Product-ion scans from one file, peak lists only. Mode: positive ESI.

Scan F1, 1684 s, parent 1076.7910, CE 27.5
158.9638 34
226.9509 100
243.9415 8
294.9379 6
362.9249 33
430.9121 32
447.9046 11
464.8940 6
498.9014 10
566.8857 11
634.8767 7
702.8602 14
770.8525 11
838.8350 11
906.8243 8
974.8144 6
1042.7987 7

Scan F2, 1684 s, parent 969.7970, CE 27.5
89.0593 70
90.9764 85
158.9636 71
226.9510 100

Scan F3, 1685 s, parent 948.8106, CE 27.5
158.9639 41
200.9520 57
226.9511 100
336.9258 29
362.9265 27
404.9143 18
430.9145 20
472.9025 33
540.8934 14

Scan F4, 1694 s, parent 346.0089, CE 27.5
112.0993 100
302.0191 46

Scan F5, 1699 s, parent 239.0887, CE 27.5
89.0595 54
133.0856 20
239.0885 100

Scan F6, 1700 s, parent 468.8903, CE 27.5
128.9533 100
264.9276 24

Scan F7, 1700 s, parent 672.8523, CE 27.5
68.8945 32
128.9532 100
264.9277 48

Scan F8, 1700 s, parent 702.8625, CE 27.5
90.9765 54
158.9638 77
226.9511 100
362.9260 23

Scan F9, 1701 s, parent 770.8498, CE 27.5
90.9764 57
158.9639 82
226.9510 100
362.9250 24
430.9117 7

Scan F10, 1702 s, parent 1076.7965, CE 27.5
158.9632 44
226.9507 100
362.9259 45

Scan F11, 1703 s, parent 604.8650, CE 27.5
87.0438 28
128.9532 100
177.1270 54
207.1015 31
263.1639 37
264.9274 58

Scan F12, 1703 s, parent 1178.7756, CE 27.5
158.9637 37
226.9507 100
362.9247 24
430.9119 33
